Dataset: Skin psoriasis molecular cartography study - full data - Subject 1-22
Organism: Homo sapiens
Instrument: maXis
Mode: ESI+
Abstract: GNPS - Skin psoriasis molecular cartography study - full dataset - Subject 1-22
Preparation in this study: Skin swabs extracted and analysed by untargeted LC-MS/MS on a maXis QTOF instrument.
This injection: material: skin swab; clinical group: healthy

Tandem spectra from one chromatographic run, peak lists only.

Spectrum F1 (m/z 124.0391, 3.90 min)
124.038 <1.000>
113.967 <0.279>
95.048 <0.183>

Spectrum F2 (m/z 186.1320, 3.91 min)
163.116 <1.000>
186.131 <0.912>
181.127 <0.338>
182.125 <0.151>
145.105 <0.146>
177.015 <0.109>
129.963 <0.055>
164.112 <0.053>
99.066 <0.050>
162.108 <0.049>

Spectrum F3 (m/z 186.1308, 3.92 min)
163.114 <1.000>
186.129 <0.458>
181.126 <0.357>
145.103 <0.206>
164.119 <0.134>
127.095 <0.104>
95.086 <0.065>
174.968 <0.049>
139.083 <0.044>
117.072 <0.039>

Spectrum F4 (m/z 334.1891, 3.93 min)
99.042 <1.000>
225.094 <0.945>
113.100 <0.891>
258.130 <0.891>
298.196 <0.891>
204.985 <0.877>
184.101 <0.794>
179.079 <0.699>
309.204 <0.699>
168.074 <0.685>

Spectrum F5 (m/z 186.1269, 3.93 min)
186.129 <1.000>
163.115 <0.919>
181.124 <0.377>
145.104 <0.175>
164.122 <0.130>
99.063 <0.062>
121.067 <0.057>
125.098 <0.045>
182.128 <0.043>
77.022 <0.038>

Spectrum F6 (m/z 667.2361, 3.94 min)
667.231 <1.000>
622.024 <0.134>
316.989 <0.122>
255.176 <0.091>
665.290 <0.088>
440.158 <0.087>
258.057 <0.085>
355.128 <0.081>
249.074 <0.078>
239.126 <0.077>

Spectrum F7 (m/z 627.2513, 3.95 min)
209.079 <1.000>
417.157 <0.578>
624.024 <0.414>
181.083 <0.367>
151.039 <0.217>
176.053 <0.206>
272.068 <0.192>
263.087 <0.178>
327.091 <0.169>
167.074 <0.164>

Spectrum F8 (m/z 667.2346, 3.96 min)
667.233 <1.000>
190.056 <0.246>
161.135 <0.233>
177.049 <0.233>
440.145 <0.229>
365.180 <0.213>
219.063 <0.177>
505.761 <0.171>
180.065 <0.164>
222.136 <0.161>

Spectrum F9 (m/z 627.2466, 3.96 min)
209.080 <1.000>
624.038 <0.391>
167.070 <0.351>
177.110 <0.304>
235.101 <0.283>
331.120 <0.224>
193.074 <0.220>
301.114 <0.205>
277.133 <0.186>
325.153 <0.180>

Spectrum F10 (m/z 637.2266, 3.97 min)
637.220 <1.000>
306.161 <0.226>
189.098 <0.220>
585.257 <0.214>
551.948 <0.190>
367.120 <0.179>
635.232 <0.170>
325.168 <0.149>
223.096 <0.146>
426.050 <0.131>

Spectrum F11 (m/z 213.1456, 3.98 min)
213.145 <1.000>
152.990 <0.269>
93.073 <0.167>
99.045 <0.150>
162.003 <0.138>
167.950 <0.117>
143.993 <0.099>
149.120 <0.051>

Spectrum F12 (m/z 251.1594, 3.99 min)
123.077 <1.000>
97.106 <0.819>
188.022 <0.819>
195.028 <0.637>
193.037 <0.621>

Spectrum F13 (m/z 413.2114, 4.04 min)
413.214 <1.000>
295.199 <0.234>
87.043 <0.201>
411.280 <0.192>
111.076 <0.170>
143.110 <0.170>
317.200 <0.170>
209.081 <0.150>
223.091 <0.150>
177.113 <0.139>

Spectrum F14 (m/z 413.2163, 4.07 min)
413.214 <1.000>
411.203 <0.170>
399.154 <0.141>
113.135 <0.139>
166.099 <0.129>
313.209 <0.112>
153.078 <0.109>
123.043 <0.105>
397.124 <0.105>
140.062 <0.097>

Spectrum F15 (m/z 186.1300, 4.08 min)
163.114 <1.000>
181.125 <0.454>
186.133 <0.427>
164.115 <0.235>
127.094 <0.155>
146.101 <0.077>
145.104 <0.054>
151.107 <0.054>
182.127 <0.052>
128.095 <0.050>

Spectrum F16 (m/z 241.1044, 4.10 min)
241.105 <1.000>
161.131 <0.113>
200.199 <0.111>
225.120 <0.096>
175.887 <0.041>

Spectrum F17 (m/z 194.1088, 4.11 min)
161.060 <1.000>
135.078 <0.928>

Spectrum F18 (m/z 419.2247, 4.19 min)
245.140 <1.000>
213.115 <0.609>
191.072 <0.490>
227.132 <0.418>
181.049 <0.407>
401.221 <0.352>
231.126 <0.310>
175.100 <0.255>
171.107 <0.238>
189.116 <0.233>

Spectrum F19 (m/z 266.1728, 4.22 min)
266.172 <1.000>
205.086 <0.125>
208.060 <0.092>
251.178 <0.092>
143.138 <0.040>

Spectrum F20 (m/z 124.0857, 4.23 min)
124.087 <1.000>
124.039 <0.668>
123.055 <0.307>
123.125 <0.141>

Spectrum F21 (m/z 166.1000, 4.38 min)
84.959 <1.000>
162.004 <0.450>
95.083 <0.420>
138.052 <0.254>

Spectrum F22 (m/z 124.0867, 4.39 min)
124.087 <1.000>
95.048 <0.142>
109.064 <0.130>

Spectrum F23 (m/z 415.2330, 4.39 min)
181.046 <1.000>
397.233 <0.908>
202.079 <0.828>
165.019 <0.667>
269.136 <0.575>
171.095 <0.563>
313.198 <0.529>
99.044 <0.471>
413.238 <0.448>
310.275 <0.287>

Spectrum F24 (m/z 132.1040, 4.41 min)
132.102 <1.000>
86.093 <0.176>

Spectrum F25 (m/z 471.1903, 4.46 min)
471.192 <1.000>
322.866 <0.243>
245.070 <0.203>
307.248 <0.190>
162.995 <0.187>
455.236 <0.187>
177.055 <0.184>
213.125 <0.171>
223.070 <0.171>
342.817 <0.146>

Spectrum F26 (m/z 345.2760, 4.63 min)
345.271 <1.000>
226.216 <0.664>
105.067 <0.166>
97.100 <0.161>
227.217 <0.150>
263.209 <0.108>
327.228 <0.093>
328.892 <0.093>
263.184 <0.086>
277.085 <0.086>

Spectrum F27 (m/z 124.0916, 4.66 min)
97.074 <1.000>

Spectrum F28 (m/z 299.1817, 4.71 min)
299.181 <1.000>
213.134 <0.167>
281.246 <0.162>
257.239 <0.150>
283.190 <0.124>
111.118 <0.122>
263.170 <0.119>
259.251 <0.094>
139.116 <0.084>
241.026 <0.081>

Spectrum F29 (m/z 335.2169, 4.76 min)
335.219 <1.000>
95.053 <0.203>
283.092 <0.178>
301.139 <0.169>
223.076 <0.166>
255.055 <0.154>
303.126 <0.154>
167.077 <0.145>
313.213 <0.138>
277.214 <0.126>

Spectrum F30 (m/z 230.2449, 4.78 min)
230.245 <1.000>
147.089 <0.162>
183.176 <0.101>
206.886 <0.094>
212.236 <0.094>
154.985 <0.073>
214.144 <0.072>
189.108 <0.049>
